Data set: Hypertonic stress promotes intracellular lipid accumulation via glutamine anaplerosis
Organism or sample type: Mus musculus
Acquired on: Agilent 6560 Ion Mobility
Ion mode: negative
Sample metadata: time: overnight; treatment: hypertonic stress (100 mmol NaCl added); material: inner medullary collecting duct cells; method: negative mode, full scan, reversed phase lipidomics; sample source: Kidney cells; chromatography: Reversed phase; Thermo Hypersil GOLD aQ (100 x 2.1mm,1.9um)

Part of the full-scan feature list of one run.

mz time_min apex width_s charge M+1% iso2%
635.6264 14.04 1.5e4 19 - - -
1579.1778 14.04 1.0e4 9 - - -
1551.1760 14.06 1.5e4 23 - - -
865.5919 14.06 1.5e4 8 - - -
1482.1326 14.08 2.0e4 23 1 56 -
1605.1912 14.08 1.6e4 11 1 63 -
1481.1504 14.08 1.5e4 7 - - -
1635.2134 14.08 7.7e3 5 - - -
1469.1328 14.09 8.6e3 7 - - -
722.6732 14.11 1.0e4 60 - - -
1528.1671 14.13 9.4e3 22 - - -
718.5393 14.14 2.5e4 8 1 44 -
1461.1324 14.14 2.3e4 7 1 104 59
757.5861 14.14 1.1e4 17 - - -
813.6066 14.16 2.5e4 17 - - -
1488.1432 14.16 2.3e4 8 1 75 -
735.6868 14.16 1.8e4 47 1 51 -
1504.1525 14.16 9.3e3 17 1 93 -
1530.1503 14.16 9.3e3 8 1 80 -
1556.1558 14.16 9.1e3 8 1 90 -
1296.0817 14.18 1.2e4 8 1 98 51
739.5714 14.18 7.8e3 5 - - -
647.6330 14.19 1.7e4 44 1 49 -
1588.2185 14.21 1.6e4 18 1 83 -
1600.1517 14.23 1.2e4 8 1 96 -
1503.1526 14.24 8.8e3 30 - - -
1630.2325 14.26 2.5e4 21 1 90 55
1628.2162 14.26 1.0e4 12 1 110 -
1688.2005 14.31 2.2e4 11 1 92 52
824.5797 14.31 1.4e4 19 1 45 -
578.5520 14.32 1.7e4 8 1 57 -
820.5494 14.34 8.6e3 5 - - -
1452.8920 14.37 2.4e4 9 1 85 38
838.5672 14.37 1.5e4 32 1 49 -
1555.1959 14.37 8.5e3 18 1 84 -
1575.2190 14.37 8.3e3 14 - - -
1529.1728 14.37 8.2e3 22 - - -
871.6193 14.39 2.5e4 14 1 59 -
1672.2407 14.39 1.4e4 17 1 92 61
848.5915 14.39 8.4e3 17 - - -
649.6456 14.41 1.5e4 24 - - -
839.6212 14.41 9.8e3 10 - - -
1601.2403 14.41 8.0e3 9 - - -
1614.2752 14.41 7.9e3 4 1 94 -
835.7439 14.42 1.1e4 27 - - -
848.7746 14.42 8.5e3 14 - - -
779.7075 14.42 8.4e3 30 - - -
851.6008 14.42 8.3e3 12 - - -
923.6472 14.44 1.8e4 18 1 56 -
622.5813 14.44 1.3e4 9 - - -
968.5817 14.44 8.5e3 17 - - -
1669.2791 14.44 7.9e3 6 1 101 -
897.6321 14.46 1.9e4 15 1 55 -
1585.1942 14.46 1.4e4 17 - - -
1656.2489 14.46 1.2e4 14 1 83 -
801.6106 14.46 1.1e4 10 - - -
775.5841 14.46 1.1e4 5 - - -
878.6176 14.46 9.3e3 14 - - -
639.0343 14.47 8.6e3 43 - - -
729.0416 14.47 8.2e3 19 - - -
864.5742 14.49 1.2e4 8 - - -
845.7604 14.49 8.1e3 13 - - -
273.1341 14.49 7.8e3 14 - - -
661.6472 14.51 1.3e4 30 - - -
726.6249 14.51 1.1e4 5 - - -
483.0194 14.51 9.5e3 15 - - -
493.4986 14.51 9.5e3 26 - - -
549.0245 14.51 9.2e3 17 - - -
911.6298 14.51 9.1e3 6 - - -
403.0144 14.51 8.7e3 10 - - -
329.0044 14.51 8.5e3 12 - - -
439.0133 14.51 7.8e3 12 - - -
483.0146 14.52 1.0e4 8 - - -
755.0453 14.52 8.8e3 11 - - -
952.6262 14.52 8.3e3 21 - - -
409.0121 14.52 8.2e3 12 - - -
239.0593 14.54 1.8e4 6 - - -
241.0086 14.54 9.1e3 28 - - -
679.6267 14.54 9.1e3 19 - - -
192.9909 14.54 8.7e3 5 - - -
283.0030 14.54 7.8e3 8 - - -
731.0401 14.54 7.8e3 7 - - -
731.6916 14.56 2.0e4 15 1 50 -
313.0784 14.56 1.7e4 6 - - -
165.0399 14.56 1.3e4 6 - - -
323.0094 14.56 1.1e4 22 - - -
399.0112 14.56 1.0e4 48 - - -
276.9974 14.56 9.5e3 16 - - -
337.0060 14.56 8.7e3 18 - - -
304.9976 14.56 8.6e3 11 - - -
647.0347 14.56 7.9e3 19 - - -
877.6150 14.57 1.6e4 18 - - -
775.7235 14.57 1.2e4 47 - - -
365.0102 14.57 8.1e3 13 - - -
489.0191 14.57 7.7e3 21 - - -
903.6314 14.59 1.9e4 14 1 61 -
1526.1813 14.59 1.2e4 6 1 86 -
747.6869 14.59 1.1e4 59 - - -
601.0290 14.59 1.0e4 18 - - -
565.5546 14.59 1.0e4 36 - - -
431.0107 14.59 9.5e3 28 - - -
321.0087 14.59 9.2e3 11 - - -
353.0087 14.59 9.0e3 13 - - -
289.0082 14.59 8.7e3 17 - - -
411.0130 14.59 8.4e3 18 - - -
274.9982 14.59 8.1e3 7 - - -
784.5882 14.61 2.5e4 12 1 54 -
1474.1497 14.61 1.0e4 5 1 93 -
377.0072 14.61 8.4e3 20 - - -
1540.2102 14.61 8.1e3 4 - - -
820.6114 14.62 1.5e4 28 1 57 -
757.0470 14.62 9.5e3 26 - - -
369.0078 14.62 9.5e3 17 - - -
1500.1639 14.62 9.3e3 6 1 97 -
507.5136 14.64 1.3e4 25 - - -
549.5248 14.64 1.2e4 40 - - -
806.7363 14.64 8.9e3 24 - - -
493.0197 14.64 8.3e3 42 - - -
507.4783 14.64 8.0e3 19 - - -
1484.1398 14.66 2.0e4 9 1 99 106
821.7519 14.66 1.6e4 54 - - -
1492.9237 14.66 1.5e4 10 1 87 -
765.6981 14.66 7.9e3 23 - - -
819.7439 14.67 1.8e4 42 - - -
692.6613 14.67 1.4e4 25 - - -
1510.1532 14.67 1.2e4 8 1 93 -
907.0578 14.67 8.4e3 33 - - -
1534.8951 14.69 1.7e4 8 1 87 -
592.5695 14.71 2.4e4 8 1 51 -
655.5631 14.71 1.0e4 4 - - -
379.0077 14.71 9.7e3 17 - - -
1519.1732 14.71 9.2e3 9 - - -
707.5931 14.71 9.0e3 4 - - -
845.7697 14.71 8.7e3 23 - - -
1512.1668 14.72 1.3e4 12 1 83 83
618.5831 14.72 1.1e4 5 - - -
1016.7252 14.74 1.8e4 7 1 58 -
673.6499 14.74 1.7e4 12 - - -
1462.1514 14.74 1.5e4 9 1 82 -
703.6589 14.74 8.9e3 8 - - -
1545.1792 14.74 8.8e3 11 - - -
893.7808 14.74 8.6e3 30 - - -
721.6696 14.76 2.1e4 73 - - -
990.7087 14.76 2.0e4 7 1 66 -
1135.7186 14.76 1.6e4 25 1 77 -
941.0586 14.76 7.7e3 6 - - -
774.5619 14.77 2.1e4 25 - - -
817.7575 14.77 1.1e4 8 - - -
155.0712 14.77 9.2e3 25 - - -
875.6831 14.79 1.5e4 10 - - -
1161.7342 14.79 1.1e4 18 - - -
242.9877 14.79 1.1e4 17 - - -
409.0118 14.79 1.0e4 20 - - -
861.0548 14.79 1.0e4 44 - - -
913.0583 14.79 8.4e3 19 - - -
919.6279 14.81 2.1e4 11 1 54 -
850.6030 14.81 1.2e4 14 - - -
323.0103 14.81 1.2e4 8 - - -
817.0515 14.81 1.0e4 19 - - -
911.0585 14.81 9.4e3 26 - - -
272.9965 14.81 8.4e3 6 - - -
1528.1998 14.81 8.3e3 4 - - -
693.6684 14.82 1.1e4 14 - - -
945.6441 14.82 1.1e4 5 - - -
783.0480 14.82 1.1e4 57 - - -
325.0028 14.82 1.1e4 53 - - -
819.0515 14.82 1.0e4 41 - - -
365.0116 14.82 1.0e4 28 - - -
353.0077 14.82 9.8e3 35 - - -
855.0525 14.82 9.5e3 30 - - -
327.0041 14.82 9.4e3 21 - - -
315.0068 14.82 8.6e3 34 - - -
933.0593 14.82 8.5e3 20 - - -
399.0136 14.84 1.2e4 25 - - -
417.0133 14.84 1.2e4 51 - - -
301.0042 14.84 1.1e4 34 - - -
921.0579 14.84 9.0e3 41 - - -
943.0621 14.84 9.0e3 23 - - -
257.0030 14.84 8.8e3 18 - - -
917.0606 14.84 8.6e3 23 - - -
236.9973 14.86 1.1e4 44 - - -
615.0325 14.86 1.0e4 41 - - -
264.9967 14.86 1.0e4 22 - - -
224.9984 14.86 1.0e4 10 - - -
245.0018 14.86 9.8e3 8 - - -
859.0543 14.86 9.4e3 22 - - -
263.0050 14.86 9.3e3 18 - - -
877.0560 14.86 8.7e3 46 - - -
949.0585 14.86 8.0e3 27 - - -
667.5147 14.86 7.8e3 13 - - -
955.0612 14.86 7.7e3 8 - - -
910.6493 14.87 2.5e4 24 - - -
911.6510 14.87 2.5e4 15 - - -
808.6179 14.87 1.3e4 11 - - -
591.5718 14.87 1.3e4 84 - - -
381.0031 14.87 1.3e4 30 - - -
269.0012 14.87 1.3e4 42 - - -
421.0127 14.87 1.2e4 63 - - -
453.0163 14.87 1.1e4 65 - - -
693.0386 14.87 1.1e4 57 - - -
829.0518 14.87 1.0e4 37 - - -
919.0578 14.87 9.3e3 29 - - -
295.0021 14.87 9.1e3 7 - - -
925.0610 14.87 8.9e3 33 - - -
875.0556 14.87 8.9e3 52 - - -
905.0598 14.87 8.6e3 41 - - -
1207.8041 14.89 1.3e4 4 - - -
351.0091 14.89 1.2e4 8 - - -
286.9990 14.89 1.2e4 45 - - -
499.0203 14.89 1.1e4 45 - - -
231.0036 14.89 1.1e4 10 - - -
477.0208 14.89 1.1e4 40 - - -
349.0067 14.89 1.1e4 42 - - -
443.0156 14.89 1.0e4 47 - - -
321.0083 14.89 1.0e4 29 - - -
763.0462 14.89 1.0e4 58 - - -
283.0042 14.89 9.5e3 22 - - -
929.0597 14.89 8.4e3 21 - - -
927.0607 14.89 8.3e3 32 - - -
945.0615 14.89 8.0e3 25 - - -
971.0606 14.89 7.7e3 6 - - -
242.9912 14.91 1.2e4 27 - - -
833.7632 14.91 1.2e4 19 - - -
317.0036 14.91 1.2e4 46 - - -
411.0145 14.91 1.1e4 17 - - -
385.0106 14.91 1.1e4 53 - - -
379.0094 14.91 1.0e4 20 - - -
555.0256 14.91 1.0e4 55 - - -
289.0071 14.91 1.0e4 36 - - -
903.8079 14.91 1.0e4 38 - - -
337.0053 14.91 9.8e3 11 - - -
274.9991 14.91 9.3e3 20 - - -
703.6602 14.91 9.2e3 5 - - -
895.0572 14.91 9.0e3 35 - - -
947.0618 14.91 8.1e3 24 - - -
243.1599 14.91 7.8e3 11 - - -
922.6598 14.92 1.9e4 7 1 60 -
775.5816 14.92 1.3e4 15 - - -
579.5358 14.92 1.2e4 35 - - -
581.0244 14.92 1.1e4 40 - - -
651.0353 14.92 1.1e4 61 - - -
285.0012 14.92 1.1e4 37 - - -
785.0486 14.92 1.0e4 63 - - -
559.0271 14.92 1.0e4 64 - - -
192.9909 14.92 1.0e4 24 - - -
367.0085 14.92 1.0e4 52 - - -
1194.9239 14.92 1.0e4 51 - - -
859.7746 14.92 9.7e3 16 - - -
535.0231 14.92 9.4e3 46 - - -
963.8505 14.92 9.3e3 8 - - -
793.0484 14.92 9.2e3 42 - - -
831.7691 14.92 9.0e3 13 - - -
933.8170 14.92 9.0e3 44 - - -
305.0059 14.92 9.0e3 21 - - -
865.7819 14.92 9.0e3 4 - - -
913.0587 14.92 8.6e3 24 - - -
935.0606 14.92 8.4e3 41 - - -
957.0618 14.92 8.3e3 15 - - -
311.0051 14.92 8.3e3 13 - - -
975.0627 14.92 8.2e3 9 - - -
939.0604 14.92 8.2e3 33 - - -
896.6487 14.94 2.4e4 7 1 65 52
808.6641 14.94 2.3e4 9 1 65 -
866.5929 14.94 2.2e4 9 1 53 -
847.7796 14.94 1.7e4 100 1 65 -
807.7422 14.94 1.6e4 30 1 60 -
861.7822 14.94 1.6e4 38 - - -
280.9967 14.94 1.5e4 48 - - -
877.7850 14.94 1.3e4 69 - - -
919.8217 14.94 1.3e4 78 - - -
905.8146 14.94 1.2e4 77 - - -
820.7469 14.94 1.1e4 41 - - -
427.0155 14.94 1.1e4 55 - - -
640.5897 14.94 1.1e4 4 - - -
459.0178 14.94 1.1e4 48 - - -
821.0513 14.94 1.0e4 44 - - -
833.0521 14.94 1.0e4 16 - - -
507.0218 14.94 1.0e4 56 - - -
457.0167 14.94 9.9e3 51 - - -
875.7904 14.94 9.9e3 89 - - -
347.0057 14.94 9.9e3 24 - - -
254.9876 14.94 9.7e3 10 - - -
699.0403 14.94 9.5e3 56 - - -
835.7557 14.94 9.3e3 5 - - -
827.0504 14.94 9.3e3 39 - - -
961.8493 14.94 8.6e3 10 - - -
973.0643 14.94 7.9e3 13 - - -
505.0189 14.96 1.2e4 55 - - -
481.0131 14.96 1.2e4 46 - - -
475.0181 14.96 1.1e4 37 - - -
313.0058 14.96 1.1e4 47 - - -
541.0257 14.96 1.1e4 55 - - -
299.0011 14.96 1.0e4 51 - - -
759.7223 14.96 1.0e4 4 - - -
489.0193 14.96 1.0e4 18 - - -
1144.9287 14.96 1.0e4 50 - - -
271.1912 14.96 9.7e3 8 - - -
847.0532 14.96 9.5e3 53 - - -
917.8214 14.96 9.4e3 35 - - -
901.0568 14.96 9.3e3 35 - - -
899.0587 14.96 8.9e3 30 - - -
891.8005 14.96 8.9e3 4 - - -
303.0068 14.96 8.7e3 10 - - -
935.8193 14.96 8.3e3 26 - - -
981.0678 14.96 7.8e3 9 - - -
993.0640 14.96 7.8e3 17 - - -
689.6806 14.97 2.0e4 17 1 44 -
483.0183 14.97 1.2e4 45 - - -
599.0285 14.97 1.0e4 57 - - -
887.0565 14.97 9.0e3 49 - - -
985.0654 14.97 8.5e3 10 - - -
951.0614 14.97 8.3e3 19 - - -
937.0606 14.97 8.2e3 23 - - -
857.0541 14.99 1.1e4 61 - - -
435.0139 14.99 1.1e4 60 - - -
441.0121 14.99 1.1e4 48 - - -
375.0059 14.99 1.1e4 46 - - -
759.0449 14.99 1.1e4 62 - - -
337.0082 14.99 1.0e4 10 - - -
266.9987 14.99 8.9e3 11 - - -
335.0052 15.01 9.7e3 41 - - -
684.6166 15.02 1.8e4 8 - - -
413.0123 15.02 1.3e4 47 - - -
239.0601 15.02 1.2e4 5 - - -
165.0394 15.02 1.1e4 5 - - -
525.0244 15.02 1.1e4 53 - - -
295.0032 15.02 8.5e3 7 - - -
812.5563 15.02 7.9e3 8 - - -
936.6680 15.04 1.5e4 15 1 67 -
667.0372 15.04 9.6e3 58 - - -
297.0013 15.04 9.6e3 25 - - -
953.0641 15.04 8.1e3 18 - - -
369.0095 15.05 1.0e4 15 - - -
293.0010 15.05 7.9e3 6 - - -
224.9991 15.07 9.0e3 8 - - -
770.6075 15.09 2.3e4 13 1 51 -
808.6083 15.09 1.6e4 10 - - -
268.9999 15.09 1.2e4 7 - - -
329.0051 15.09 1.1e4 28 - - -
795.0472 15.09 9.9e3 53 - - -
810.6035 15.09 9.5e3 11 - - -
180.9918 15.09 8.8e3 6 - - -
803.5657 15.09 8.2e3 12 - - -
796.6208 15.09 8.1e3 10 - - -
803.6262 15.10 1.3e4 9 - - -
836.6241 15.10 1.2e4 16 - - -
815.5675 15.10 8.4e3 10 - - -
1618.2728 15.12 2.3e4 7 1 106 58
1566.2388 15.12 2.0e4 8 1 91 54
676.6261 15.14 2.5e4 7 1 61 -
804.7517 15.14 1.7e4 40 - - -
624.5936 15.14 1.4e4 5 - - -
1660.2926 15.15 1.6e4 9 1 98 55
889.8264 15.15 1.4e4 134 1 57 -
954.6385 15.15 1.3e4 21 - - -
1634.2907 15.17 2.2e4 10 1 72 41
928.6275 15.17 2.2e4 17 1 57 -
993.6508 15.19 8.1e3 12 - - -
875.6718 15.20 1.3e4 6 - - -
835.7586 15.20 8.0e3 15 - - -
848.6505 15.22 2.4e4 18 1 57 -
1579.2684 15.22 1.0e4 8 1 91 -
1647.3197 15.24 2.3e4 11 1 82 48
728.6410 15.24 1.7e4 6 1 48 -
812.6177 15.24 1.7e4 11 1 52 -
822.6385 15.24 1.3e4 19 1 56 -
721.6729 15.24 9.4e3 30 - - -
771.6368 15.25 2.3e4 14 1 50 -
874.6710 15.25 2.0e4 13 - - -
1621.3009 15.25 8.5e3 9 - - -
773.7386 15.27 1.9e4 20 1 48 -
786.6057 15.27 1.3e4 6 - - -
835.7726 15.27 7.8e3 8 - - -
535.5457 15.29 1.2e4 25 - - -
963.8560 15.29 9.0e3 14 - - -
1556.2332 15.29 9.0e3 5 1 93 -
731.5787 15.29 8.0e3 5 - - -
1595.2788 15.30 1.7e4 9 1 98 68
1530.2163 15.30 1.0e4 5 1 96 -
806.7392 15.30 8.0e3 10 - - -
850.6023 15.32 1.9e4 7 1 56 -
862.7906 15.34 8.6e3 32 - - -
649.6150 15.34 8.0e3 21 - - -
709.6108 15.35 1.9e4 10 1 49 -
1404.2084 15.35 1.8e4 6 1 92 83
682.5920 15.35 1.5e4 8 - - -
1479.2777 15.35 1.4e4 5 1 100 -
863.7849 15.35 1.3e4 89 - - -
281.0011 15.35 1.1e4 9 - - -
173.0456 15.35 8.6e3 18 - - -
961.8547 15.35 8.2e3 16 - - -
810.6358 15.37 2.5e4 12 1 50 -
1189.7650 15.37 1.4e4 32 1 68 -
304.9983 15.37 8.4e3 8 - - -
683.5944 15.39 2.3e4 8 1 58 -
718.6348 15.39 1.9e4 9 1 61 -
656.5751 15.39 1.6e4 5 - - -
1380.2053 15.39 1.3e4 4 - - -
849.7835 15.39 1.2e4 58 - - -
129.0192 15.39 9.6e3 10 - - -
